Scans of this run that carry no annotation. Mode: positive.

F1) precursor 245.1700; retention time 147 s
MINOR, up to 10%: 84.049, 110.044, 87.070, 84.012, 120.056, 84.998, 170.037, 130.042, 107.020, 132.078, 119.058, 127.008, 109.037, 136.057, 82.033
INTERMEDIATE, 10 to 40%: 69.038, 146.093
DOMINANT, over 40%: 86.066

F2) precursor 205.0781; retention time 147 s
MINOR, up to 10%: 77.006, 115.026, 146.036, 93.041, 143.049, 79.024, 131.046
INTERMEDIATE, 10 to 40%: 119.046, 130.040, 117.031, 118.038, 105.042, 159.069, 91.025, 107.023
DOMINANT, over 40%: 132.055, 103.026, 120.054

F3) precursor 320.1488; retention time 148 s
MINOR, up to 10%: 136.055, 185.077, 129.076, 84.050, 142.026, 130.037, 160.037, 116.041, 95.031, 132.077
INTERMEDIATE, 10 to 40%: 263.125, 120.054, 155.059, 86.066, 178.113, 110.044
DOMINANT, over 40%: 127.060, 70.033

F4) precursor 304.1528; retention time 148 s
MINOR, up to 10%: 144.056, 189.054, 72.048, 132.055, 170.039, 147.039, 130.040, 118.038, 160.072, 142.041, 127.061
INTERMEDIATE, 10 to 40%: 146.036, 159.069, 205.078
DOMINANT, over 40%: 188.050

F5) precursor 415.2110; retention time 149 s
INTERMEDIATE, 10 to 40%: 110.043, 102.027, 143.093, 132.076, 120.054, 197.110, 229.137, 413.245, 201.104, 129.077, 186.012, 72.049, 253.080
DOMINANT, over 40%: 159.054, 86.066, 116.044, 187.051, 141.041

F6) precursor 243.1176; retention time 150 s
MINOR, up to 10%: 197.109, 195.093, 152.084, 85.017, 153.042, 87.070, 84.050, 110.042, 129.039, 149.083, 111.028, 142.025, 70.032, 198.086, 139.026
INTERMEDIATE, 10 to 40%: 132.077
DOMINANT, over 40%: 84.013, 86.066

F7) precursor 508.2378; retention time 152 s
INTERMEDIATE, 10 to 40%: 213.104, 86.066, 70.032, 279.120, 264.125, 185.076, 129.076, 350.159, 217.116, 155.059, 110.043, 171.092
DOMINANT, over 40%: 120.054, 263.123, 116.044, 136.051, 201.104, 229.100

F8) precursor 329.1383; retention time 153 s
MINOR, up to 10%: 170.061, 70.033, 72.049, 229.139, 169.111, 188.069, 84.049, 183.129, 137.053, 185.077, 116.044, 152.049
INTERMEDIATE, 10 to 40%: 119.022, 120.054, 129.077, 91.024, 86.065
DOMINANT, over 40%: 136.050

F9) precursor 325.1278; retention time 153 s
MINOR, up to 10%: 205.116, 121.049, 104.022, 194.025, 119.031
INTERMEDIATE, 10 to 40%: 133.051, 189.119, 207.131, 279.120, 233.111, 235.127, 150.031, 136.051, 281.135, 132.019, 110.042, 191.134
DOMINANT, over 40%: 325.127

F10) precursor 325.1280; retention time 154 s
INTERMEDIATE, 10 to 40%: 233.112, 215.120, 279.119, 235.126, 150.031, 207.131, 70.033, 120.054, 205.114, 281.133, 106.038, 136.051, 166.028, 110.044, 191.134
DOMINANT, over 40%: 325.127, 133.051, 189.117

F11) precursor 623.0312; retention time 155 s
MINOR, up to 10%: 331.944, 86.067, 541.005, 351.949, 204.086
INTERMEDIATE, 10 to 40%: 477.985, 240.118, 558.013, 136.051, 393.963, 258.128, 455.981, 475.988, 415.966, 413.969
DOMINANT, over 40%: 623.031, 540.004, 203.084

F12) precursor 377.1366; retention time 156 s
MINOR, up to 10%: 216.059, 198.047, 200.062, 359.124, 120.054, 173.068, 245.077, 217.062, 116.043, 190.077, 201.066
INTERMEDIATE, 10 to 40%: 377.136, 172.066, 244.074
DOMINANT, over 40%: 243.071

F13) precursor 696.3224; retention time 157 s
INTERMEDIATE, 10 to 40%: 187.123, 215.119, 531.253, 549.269, 436.174, 503.256, 408.182, 307.131, 159.070, 696.333, 186.084, 418.163, 193.076
DOMINANT, over 40%: 622.029, 136.051, 285.108, 694.338, 302.135

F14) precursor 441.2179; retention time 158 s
MINOR, up to 10%: 406.197, 166.065
INTERMEDIATE, 10 to 40%: 212.110, 405.194, 358.174, 213.069, 244.079, 86.066, 387.182, 196.113, 120.055, 292.105, 231.124, 185.072, 194.098
DOMINANT, over 40%: 230.121, 357.171, 164.085

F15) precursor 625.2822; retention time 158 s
MINOR, up to 10%: 477.986, 558.015, 393.962, 455.982, 475.987, 541.007, 136.050, 415.963, 413.971, 331.945, 285.109, 351.951, 457.976, 362.124
INTERMEDIATE, 10 to 40%: 623.031, 540.003
DOMINANT, over 40%: 622.028

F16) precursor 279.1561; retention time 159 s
MINOR, up to 10%: 69.037, 87.069, 121.058, 103.026, 149.038, 167.066, 131.023, 146.037
INTERMEDIATE, 10 to 40%: 166.064
DOMINANT, over 40%: 86.066, 120.054

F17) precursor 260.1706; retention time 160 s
MINOR, up to 10%: 172.090, 132.056, 170.038, 170.074, 91.024, 171.067, 84.051, 145.078
INTERMEDIATE, 10 to 40%: 120.054, 217.115, 201.092, 260.170, 130.024, 199.103, 139.063, 216.107
DOMINANT, over 40%: 84.998, 215.100

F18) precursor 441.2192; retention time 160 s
INTERMEDIATE, 10 to 40%: 136.050, 157.110, 129.076, 120.053, 304.035
DOMINANT, over 40%: 362.108, 185.073, 213.069, 86.066, 303.032, 357.172, 70.032, 230.121, 363.110, 164.085, 110.044, 116.044, 169.113

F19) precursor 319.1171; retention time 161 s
MINOR, up to 10%: 227.099, 202.104, 84.050, 146.037, 103.027
INTERMEDIATE, 10 to 40%: 120.054, 229.116, 172.090, 159.069, 246.097, 130.040, 274.111, 132.054, 188.049, 257.111, 110.043
DOMINANT, over 40%: 319.117, 273.109

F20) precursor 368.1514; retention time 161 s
INTERMEDIATE, 10 to 40%: 110.043, 127.007, 265.119, 86.067, 84.051, 159.070, 186.082, 119.022, 129.076, 225.145, 146.036, 84.013, 130.041, 156.054, 130.058
DOMINANT, over 40%: 136.050, 120.054, 188.051

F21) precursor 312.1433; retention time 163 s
MINOR, up to 10%: 120.053, 144.041, 229.065, 128.044, 86.066, 142.062, 185.077
INTERMEDIATE, 10 to 40%: 70.033, 151.062, 85.057, 110.043, 84.050, 183.055, 127.025
DOMINANT, over 40%: 169.075, 116.044, 113.007, 172.039

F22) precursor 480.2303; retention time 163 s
MINOR, up to 10%: 111.995, 397.187, 186.018, 196.113, 231.124
INTERMEDIATE, 10 to 40%: 396.183, 136.051, 188.051, 444.208, 164.085, 233.026, 120.055, 213.107, 126.029, 86.067, 212.109
DOMINANT, over 40%: 232.026, 230.121

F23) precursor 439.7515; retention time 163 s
INTERMEDIATE, 10 to 40%: 357.171, 229.137, 86.066, 120.055, 438.234, 185.109, 116.043, 303.031, 213.105, 136.050, 283.163, 337.147, 169.111
DOMINANT, over 40%: 437.229, 157.111, 186.103, 362.107, 214.099

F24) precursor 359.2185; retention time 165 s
INTERMEDIATE, 10 to 40%: 144.056, 132.055, 120.054, 187.066, 125.045, 159.070, 188.051, 216.096, 70.034, 171.062, 141.079, 169.054, 213.104, 183.092, 110.044
DOMINANT, over 40%: 86.066, 116.044, 170.037

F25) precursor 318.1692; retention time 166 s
MINOR, up to 10%: 144.057, 189.053, 229.116, 118.038, 132.055, 170.039, 172.090, 147.039, 130.040, 246.096, 69.037, 274.111
INTERMEDIATE, 10 to 40%: 146.036, 86.066, 205.078, 273.109, 159.069
DOMINANT, over 40%: 188.050

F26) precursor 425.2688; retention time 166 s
MINOR, up to 10%: 310.201, 86.066, 221.110, 175.102, 120.054, 197.109, 150.032, 136.051, 185.143, 110.042
INTERMEDIATE, 10 to 40%: 116.044, 184.132, 215.121, 70.033, 193.115, 212.128
DOMINANT, over 40%: 183.129, 211.126

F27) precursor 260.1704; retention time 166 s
MINOR, up to 10%: 110.044, 86.067, 232.059, 130.038, 103.025
INTERMEDIATE, 10 to 40%: 231.059, 140.026, 167.038, 152.026, 170.038, 196.040, 214.051, 84.997, 185.050, 120.054
DOMINANT, over 40%: 213.047, 169.054, 195.036

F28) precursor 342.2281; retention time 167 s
MINOR, up to 10%: 84.050, 187.123, 129.076, 185.078, 170.039, 197.107, 169.053, 132.053
INTERMEDIATE, 10 to 40%: 86.066, 70.032, 116.042, 159.070, 183.129, 120.054, 230.141, 130.061, 130.039
DOMINANT, over 40%: 229.137

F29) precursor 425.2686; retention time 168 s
INTERMEDIATE, 10 to 40%: 173.107, 197.108, 120.053, 86.066, 169.111, 70.033, 215.120, 185.079, 310.200, 159.069, 244.112, 185.146, 241.139, 136.049, 254.144
DOMINANT, over 40%: 183.129, 211.125, 116.044

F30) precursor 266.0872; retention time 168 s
MINOR, up to 10%: 100.995, 168.080, 103.028, 107.021, 157.988, 125.081, 180.154, 70.032, 224.143, 95.031, 116.041, 131.060, 127.005, 91.025, 185.994
INTERMEDIATE, 10 to 40%: 131.024, 202.067
DOMINANT, over 40%: 120.054

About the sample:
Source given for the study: Several mushrooms species
Acquired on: impact HD
Run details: setting: wild collected, mushroom festival, rural; material: mushroom fruiting body tissue; extract: methanol
Title: Mount Pisgah Mushrooms 2019 Samples
